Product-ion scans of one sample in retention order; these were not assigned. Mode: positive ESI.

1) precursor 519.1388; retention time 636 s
221.087 4
225.042 13
226.044 5
239.097 7
265.019 4
281.051 37
282.054 11
283.031 9
285.008 4
299.062 100
300.060 22
301.059 12
326.967 19
341.018 4
344.977 31
345.975 6
346.971 11
359.027 10
361.029 4

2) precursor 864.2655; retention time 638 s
179.144 5
223.062 10
224.063 5
237.080 39
238.078 14
239.078 4
239.096 4
267.001 8
280.233 5
281.053 12
285.008 19
299.062 42
300.062 6
301.061 8
303.017 5
341.016 17
344.980 5
355.070 100
356.072 39
357.074 30
358.069 8
359.029 41
360.027 18
371.100 26
372.102 5
373.081 6
415.040 10
429.086 23
445.119 5
457.268 5
551.517 4
552.510 4
589.472 6
591.502 9
861.522 4

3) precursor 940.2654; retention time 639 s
223.067 17
224.064 16
237.080 76
297.082 18
299.057 23
311.105 12
314.080 18
333.206 11
355.072 100
355.195 12
356.070 29
357.071 18
371.101 27
372.102 51
373.093 34
429.088 48
429.161 12
430.096 46
432.075 13
445.111 15
446.116 41
467.359 13
521.141 26
549.475 17
551.489 12
563.499 25
639.570 13
668.456 12
672.471 12
739.655 13
755.624 12
770.628 12
785.625 14
849.646 13
937.738 31
938.751 24

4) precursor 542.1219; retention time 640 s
174.971 16
221.078 9
225.040 8
227.043 8
239.092 11
241.089 6
266.009 3
284.045 12
284.286 7
285.046 13
286.041 9
299.056 24
300.061 21
301.059 18
302.059 42
304.049 13
314.344 8
329.982 17
330.300 4
330.960 7
344.015 8
344.325 4
346.974 12
347.983 11
363.019 6
415.029 6
416.081 5
418.044 21
418.829 5
419.050 16
502.251 8
531.997 4
539.471 9
540.498 7
542.120 100

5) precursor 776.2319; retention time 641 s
174.132 11
189.162 10
195.001 9
207.033 15
223.064 13
224.063 18
227.047 12
239.083 11
264.093 11
265.257 9
282.213 11
285.009 37
297.095 15
299.061 52
300.057 12
342.996 11
355.071 100
356.067 15
357.061 15
357.099 12
359.030 48
360.026 35
372.100 17
373.087 21
375.081 11
416.045 11
429.089 32
430.095 24
445.122 13
467.371 12
494.497 24
603.543 12
647.592 9
662.174 9
694.000 28
773.606 11

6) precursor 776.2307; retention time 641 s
199.090 11
225.045 11
237.081 12
239.091 11
240.084 11
266.994 16
272.964 14
281.053 20
282.047 13
285.012 19
288.174 11
297.081 19
299.062 39
300.082 15
341.014 34
355.072 100
356.066 41
359.025 70
360.026 32
361.034 12
371.101 20
372.106 11
375.085 11
415.037 17
429.085 20
430.099 16
481.383 11
494.490 50
495.490 17
500.394 13
693.975 19
698.951 12
716.602 14
716.645 14
773.715 15
774.697 12

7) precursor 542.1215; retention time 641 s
210.018 10
220.014 9
223.056 11
227.059 20
230.018 9
247.041 9
269.021 9
282.052 12
283.043 11
283.281 8
284.050 8
284.277 4
285.005 11
285.051 12
300.054 8
301.060 18
302.050 15
314.182 13
327.957 7
328.962 8
347.970 7
357.064 7
363.019 9
366.292 10
419.035 6
512.510 10
514.203 7
526.347 8
540.554 11
542.119 100

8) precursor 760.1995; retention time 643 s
184.074 24
223.069 43
225.050 27
227.021 25
266.999 30
281.049 14
282.055 13
283.030 19
285.010 43
286.036 13
287.000 13
297.087 16
299.066 62
300.069 12
341.025 34
355.068 100
356.072 43
357.070 29
358.043 14
358.072 13
359.026 61
360.033 22
371.104 27
373.101 23
419.020 15
429.086 30
431.090 21
489.061 12
500.399 20
625.680 15
638.535 14
663.460 12
673.537 49
674.536 57
686.589 20
756.486 20

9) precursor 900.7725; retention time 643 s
183.136 8
243.210 8
248.247 6
261.221 7
294.215 6
297.242 6
319.232 11
339.283 11
353.278 7
467.375 6
502.399 6
525.476 8
538.996 8
567.211 10
590.718 7
599.491 9
601.526 11
603.533 32
604.529 11
613.487 7
616.503 7
617.519 93
618.469 7
618.517 32
619.477 7
619.534 19
621.467 6
625.257 9
640.487 6
673.531 9
820.565 7
896.740 100
897.623 6
897.750 98
898.747 45
900.759 9

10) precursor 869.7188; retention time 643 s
207.103 10
237.079 9
244.215 8
251.244 12
279.231 15
287.008 8
310.788 9
317.209 22
319.221 23
340.211 8
356.061 9
357.070 23
359.024 10
373.117 8
534.262 10
545.338 11
577.517 19
577.650 8
578.504 9
589.483 12
589.517 10
591.498 14
592.520 9
597.488 16
611.457 14
613.484 18
615.497 12
615.542 10
617.511 38
619.480 8
687.403 9
706.588 10
865.704 10
867.645 8
867.705 59
869.714 100

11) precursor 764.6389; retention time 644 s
223.065 25
226.052 3
227.039 3
228.053 3
236.148 8
281.056 4
282.051 3
285.018 3
297.081 6
299.060 11
300.066 4
301.052 5
355.077 4
356.072 12
357.057 3
359.031 6
416.043 3
423.018 3
430.083 3
431.080 4
480.367 4
481.373 4
482.382 5
498.375 17
499.376 4
500.396 13
502.414 16
503.410 4
673.545 5
674.532 5
675.548 4
680.052 3
693.985 3
760.607 5
762.621 4
764.639 100

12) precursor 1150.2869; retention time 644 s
223.064 16
281.049 18
297.100 12
299.061 39
300.062 11
341.016 17
355.071 80
356.071 23
357.047 27
358.075 15
359.040 34
360.027 23
371.102 85
372.102 19
400.985 14
415.036 100
416.051 22
419.002 21
429.091 47
430.085 26
431.073 30
446.113 11
475.009 16
476.001 18
489.056 67
490.061 16
505.082 29
506.089 15
549.017 12
563.074 56
564.067 11
579.111 11
582.117 11
637.094 17
638.086 12
639.103 12

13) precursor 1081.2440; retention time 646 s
223.064 28
283.044 10
284.053 11
285.003 11
299.059 21
301.056 28
302.069 15
346.011 14
355.072 35
356.067 47
357.079 17
358.064 23
359.025 13
361.034 33
364.026 10
371.102 36
372.091 15
373.096 44
429.106 23
431.080 38
432.089 21
433.080 14
447.121 17
447.161 10
450.091 12
491.367 15
506.090 10
509.090 12
768.012 13
807.572 11
893.730 10
899.701 13
1022.219 12
1078.354 12
1079.247 100
1081.236 86

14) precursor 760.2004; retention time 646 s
223.064 34
224.065 7
225.042 25
266.999 6
281.051 19
285.011 26
286.011 4
297.078 8
299.062 51
300.065 14
301.061 8
341.021 10
355.069 100
356.072 29
357.065 13
358.064 6
359.027 14
360.027 8
371.101 13
372.106 4
373.081 8
429.093 15
430.091 6
673.532 10

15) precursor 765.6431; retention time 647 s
223.062 39
224.057 20
225.043 29
228.037 9
286.003 13
297.077 19
298.087 14
299.067 44
300.061 18
301.062 24
302.058 22
303.066 8
355.069 65
356.069 55
357.071 60
358.067 33
359.027 11
359.072 14
360.033 14
361.026 12
362.032 8
371.103 42
372.100 21
373.095 41
374.109 15
429.086 12
430.094 12
431.088 29
432.091 14
446.125 10
447.109 12
498.393 14
500.401 9
502.410 9
707.195 14
765.645 100

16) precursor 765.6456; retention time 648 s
223.065 57
224.060 30
225.063 24
285.008 27
297.089 11
299.063 42
300.058 33
301.065 26
302.058 27
341.019 10
355.070 55
356.069 35
357.070 84
358.066 12
359.062 12
360.027 10
371.098 48
372.103 24
373.099 55
374.102 13
375.073 8
419.035 14
421.005 8
429.110 10
430.086 24
431.086 17
500.395 12
705.186 49
706.188 26
707.184 37
708.198 19
722.029 9
756.073 10
762.613 13
763.600 9
765.643 100

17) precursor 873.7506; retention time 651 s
223.066 18
233.233 14
235.098 12
239.088 9
239.235 10
268.965 14
277.216 16
279.231 28
313.288 15
345.349 12
351.140 9
353.280 10
375.363 13
421.265 9
458.114 12
571.464 11
577.519 52
578.509 12
591.495 53
592.491 19
593.502 13
605.552 15
613.470 9
615.499 10
617.512 88
618.526 32
689.590 13
703.523 9
842.763 10
869.722 54
870.728 100
870.785 25
870.834 10
871.574 16
871.668 26
871.721 37

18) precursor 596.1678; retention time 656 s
221.082 17
222.084 6
239.096 18
240.098 19
265.016 7
266.995 13
269.983 12
281.052 23
285.008 32
287.009 14
288.023 11
297.760 8
299.060 100
300.059 13
301.062 26
303.027 7
313.282 11
326.970 8
327.339 11
344.973 20
345.965 7
355.069 92
356.069 60
357.068 8
373.078 11
387.231 7
400.985 8
417.028 11
418.997 24
420.002 14
461.408 8
500.333 10
531.936 6
578.554 10
593.567 10
594.579 15

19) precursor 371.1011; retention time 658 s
201.101 9
207.073 13
250.964 7
267.000 19
267.991 5
268.988 11
269.971 5
270.977 7
283.019 10
285.008 100
287.017 17
287.110 5
287.996 11
290.973 12
299.064 24
301.070 7
303.013 28
311.121 9
316.075 7
368.396 13
369.305 13

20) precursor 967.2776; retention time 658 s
223.067 12
225.043 23
226.042 10
227.017 8
229.133 5
240.098 7
267.003 5
280.266 5
281.051 20
285.014 10
299.060 16
300.069 6
301.054 7
341.023 19
343.005 5
355.068 100
356.078 38
357.067 16
358.065 6
359.030 29
360.026 19
371.101 25
372.098 14
373.080 8
415.061 5
419.212 6
419.995 6
429.085 56
430.041 6
430.088 21
431.091 14
445.120 5
503.119 7
542.118 5
652.945 5
908.768 5

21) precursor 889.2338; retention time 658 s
219.213 15
233.230 15
261.222 43
279.233 31
281.052 14
315.116 16
339.287 33
341.017 23
355.067 22
359.026 60
360.028 25
417.044 14
429.092 34
493.404 15
563.478 17
573.498 29
574.489 13
575.502 69
577.514 100
578.526 61
579.531 45
589.485 20
591.496 76
592.507 35
597.488 27
599.529 19
615.513 29
617.514 98
617.593 14
618.517 40
757.590 23
758.607 17
853.733 28
855.748 14
885.727 19
886.755 21

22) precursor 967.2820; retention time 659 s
191.903 10
233.082 8
281.266 9
295.281 10
297.076 11
299.061 23
300.062 25
341.022 12
354.995 9
355.069 100
357.073 10
358.073 9
359.031 22
371.112 13
372.106 9
419.199 10
429.092 37
429.138 10
490.028 14
503.115 9
599.510 9
612.511 8
617.516 10
618.510 9
622.444 10
663.492 11
715.595 9
824.658 9
845.640 11
890.802 10
891.691 8
897.762 12
909.527 9
928.967 8
965.236 8
965.782 12

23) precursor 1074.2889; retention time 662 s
223.068 38
225.048 7
227.022 8
239.097 8
281.052 15
283.045 8
285.009 10
299.063 35
300.057 13
301.054 6
341.020 6
353.101 6
355.073 100
356.070 72
357.071 19
359.032 42
360.028 15
362.020 10
371.102 33
372.100 20
373.081 16
374.101 10
385.022 7
415.039 15
416.043 9
429.092 93
430.087 45
431.066 9
431.091 8
445.161 7
446.111 7
447.134 9
449.118 6
503.101 20
579.143 6
895.052 7

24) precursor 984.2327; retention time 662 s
239.094 27
299.060 24
301.057 17
355.075 100
356.069 14
357.048 12
357.090 19
359.043 16
360.029 17
371.103 39
400.991 19
401.985 14
415.036 38
416.037 13
418.999 23
419.994 15
429.090 17
430.094 22
474.996 35
490.051 15
549.020 19
551.028 14
563.074 46
565.090 19
580.131 16
653.108 13
705.505 13
726.410 12
760.603 22
921.752 22
922.745 13
923.780 43
924.764 29
929.226 16
931.198 12
959.623 14

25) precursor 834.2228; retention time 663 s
173.076 6
207.030 8
216.172 8
223.065 25
224.077 8
225.045 11
227.029 6
246.186 6
281.044 7
283.051 7
285.009 15
298.079 8
299.064 35
300.065 13
301.057 7
318.071 7
341.035 7
355.075 100
356.071 24
357.067 15
359.033 26
371.102 8
416.050 8
417.030 11
429.090 7
431.099 6
503.113 6
514.265 7
575.501 7
673.608 6
683.617 6
692.459 6
705.503 13
754.031 7
831.591 6
831.695 9

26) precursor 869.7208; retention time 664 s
184.072 8
191.153 9
217.106 7
236.019 5
237.091 6
239.113 5
263.167 14
291.213 8
292.126 8
295.065 5
299.193 8
317.204 11
319.660 6
320.222 7
455.241 7
523.537 7
538.987 5
552.515 8
554.008 9
566.508 8
576.511 8
591.508 12
611.456 15
611.564 9
615.056 6
615.503 7
617.519 16
707.295 5
761.495 7
767.454 5
865.634 6
866.533 6
866.783 6
867.640 13
867.706 64
869.720 100

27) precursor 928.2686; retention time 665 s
221.083 10
223.065 14
224.062 20
225.043 14
266.999 10
281.048 18
287.008 10
299.061 44
301.062 12
341.018 18
342.019 10
343.016 14
355.069 100
356.070 57
357.069 58
358.064 16
359.028 70
360.028 31
361.025 13
371.104 30
372.108 16
373.097 26
374.081 9
415.034 20
429.095 18
430.085 17
431.089 34
489.061 13
495.005 10
590.192 9
869.722 11
923.768 17
924.044 9
924.769 29
925.282 10
925.745 15

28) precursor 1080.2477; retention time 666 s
223.066 13
226.034 8
229.021 9
281.051 12
282.050 13
285.012 18
286.004 14
297.076 9
298.087 15
299.070 12
300.060 17
300.092 10
301.053 16
301.074 13
343.009 12
345.049 9
355.069 100
356.074 50
357.066 37
358.076 14
359.029 33
360.028 21
361.027 13
371.103 15
372.102 17
373.094 20
374.083 15
418.039 11
429.090 49
430.083 16
431.084 32
432.088 21
447.106 12
475.014 11
898.728 10
1080.244 63

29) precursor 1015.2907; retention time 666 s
207.038 6
223.060 19
224.075 6
225.041 14
226.062 7
237.079 100
238.088 15
253.047 6
281.044 8
285.976 6
299.060 34
300.066 5
301.067 6
313.096 6
341.020 8
344.977 6
355.073 55
356.065 12
357.080 18
359.027 38
360.025 5
371.100 24
372.104 13
373.078 5
375.065 8
415.031 5
429.089 28
430.096 9
431.091 8
490.103 7
491.038 6
503.119 5
507.117 6
895.738 9
896.761 7
897.783 5

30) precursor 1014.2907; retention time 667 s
219.070 11
223.064 20
237.078 100
238.082 25
239.077 13
240.076 9
281.057 9
285.017 13
297.109 9
299.058 68
300.056 8
301.074 9
306.022 11
341.012 8
342.016 14
355.070 93
356.066 13
359.024 16
371.107 18
372.103 13
373.091 12
374.106 10
415.028 10
416.040 13
429.094 57
430.090 21
431.084 25
445.141 10
503.122 10
597.489 8
855.718 10
865.059 8
893.711 8
894.732 14
895.741 14
896.733 8

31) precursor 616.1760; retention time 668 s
221.086 14
222.086 10
223.081 14
239.095 28
240.097 29
241.092 29
242.093 11
267.001 11
268.996 18
269.997 17
281.053 12
282.056 14
284.052 12
285.013 27
286.011 27
287.008 46
288.010 19
289.009 11
299.062 19
300.063 20
301.060 48
302.060 27
346.976 13
347.972 10
355.072 30
356.071 46
357.067 100
358.070 76
359.067 45
402.983 20
403.983 20
404.981 12
417.035 11
420.994 17
421.993 20
422.997 12

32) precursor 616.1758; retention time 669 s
221.086 13
222.087 15
223.083 11
239.095 41
240.097 26
241.093 32
242.094 14
266.999 13
268.000 10
268.998 26
269.994 15
270.980 13
282.052 14
283.048 16
285.010 29
286.011 29
287.007 55
288.007 21
299.062 36
300.063 34
301.061 46
302.060 23
346.974 17
355.069 38
356.071 56
357.068 100
358.069 83
359.066 48
402.985 22
403.984 23
417.038 10
418.034 16
419.996 13
420.993 23
421.993 25
422.991 18

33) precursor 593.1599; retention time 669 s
225.041 13
239.096 43
252.883 9
265.021 12
266.996 23
268.979 10
281.056 12
283.054 9
285.010 71
285.130 12
287.013 20
299.060 41
300.109 11
301.049 9
303.022 17
309.324 22
310.312 100
310.353 8
311.314 11
326.963 13
327.300 8
327.335 11
328.335 12
355.076 24
356.068 22
357.069 11
374.081 12
399.237 9
400.980 12
415.051 12
419.006 17
419.999 10
425.198 9
500.045 8
590.382 9
591.400 7

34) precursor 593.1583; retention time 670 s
221.240 11
225.047 8
239.092 22
266.998 21
267.998 26
269.010 14
281.048 19
285.008 66
286.018 10
299.062 32
300.089 8
301.067 8
303.016 9
309.326 47
310.311 100
311.315 44
326.965 12
328.974 9
339.346 9
344.988 9
345.985 11
346.966 17
355.070 50
356.072 26
357.070 8
359.026 13
359.052 11
400.983 22
402.992 10
415.044 10
418.998 12
421.001 20
496.354 11
533.152 7
590.404 8
590.448 8

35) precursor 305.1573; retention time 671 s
215.883 14
257.877 6
262.915 18
274.129 15
278.243 7
303.176 18
305.155 100

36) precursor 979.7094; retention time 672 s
239.093 41
263.198 13
295.101 11
343.131 12
384.923 19
400.982 15
403.247 11
416.029 11
431.223 20
445.234 14
479.167 14
505.086 11
551.494 15
563.499 11
571.462 12
575.500 13
594.926 37
597.502 11
599.504 17
629.016 12
638.464 15
670.432 17
706.522 13
787.560 11
791.946 15
808.605 14
917.744 11
919.737 59
920.731 72
920.779 39
921.757 88
922.763 100
923.763 45
925.758 16
976.824 11
977.669 25

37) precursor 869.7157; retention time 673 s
179.139 10
244.129 11
294.209 10
319.223 9
321.251 11
334.208 8
429.389 10
459.294 10
469.380 7
533.290 7
533.332 7
554.009 13
554.425 9
577.513 18
578.528 7
581.780 8
591.500 13
592.486 8
593.274 25
598.469 11
600.498 8
611.458 16
613.487 12
615.497 14
625.513 10
636.289 12
703.635 7
707.501 7
737.701 11
750.565 10
772.687 7
815.054 8
867.541 8
867.634 13
867.711 37
869.725 100

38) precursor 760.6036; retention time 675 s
207.029 18
239.098 20
281.057 14
282.070 13
299.061 99
300.057 31
305.803 14
341.013 41
355.078 24
359.028 36
367.275 14
415.038 34
416.052 14
417.032 16
419.273 14
429.077 21
475.003 28
480.379 13
498.379 22
500.394 35
502.412 50
503.394 20
503.432 21
518.978 14
563.468 19
665.065 14
673.539 100
674.531 18
675.552 40
686.577 29
687.566 26
756.490 13
756.723 16
757.480 14
758.671 20
760.602 71

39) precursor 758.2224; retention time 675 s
221.085 12
225.044 24
239.100 23
247.030 12
281.053 24
282.050 15
285.011 19
291.277 13
299.062 100
300.056 23
326.978 11
341.011 35
342.017 20
344.976 19
355.070 49
356.066 11
359.032 74
360.027 43
400.977 13
415.028 43
416.044 23
417.027 23
418.038 11
429.090 19
430.082 19
431.090 18
449.110 16
465.359 11
478.968 12
502.266 10
672.518 11
673.534 35
674.536 14
686.557 18
755.750 10
756.596 10

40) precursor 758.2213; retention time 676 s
221.093 8
222.081 6
225.049 13
239.095 23
240.096 9
267.004 5
281.049 44
282.053 6
283.045 9
285.014 9
286.005 8
295.102 5
299.061 100
300.061 28
301.059 31
341.017 27
344.976 22
355.069 50
356.073 10
359.028 56
360.025 16
361.025 15
400.981 6
415.034 41
416.037 32
417.029 9
418.991 7
429.086 20
430.090 13
431.092 15
432.082 5
475.007 5
503.105 15
504.107 6
673.544 11
756.509 5

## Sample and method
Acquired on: maXis
Method: C18 reversed phase, ESI, maXis Q-TOF
Run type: blank
Study: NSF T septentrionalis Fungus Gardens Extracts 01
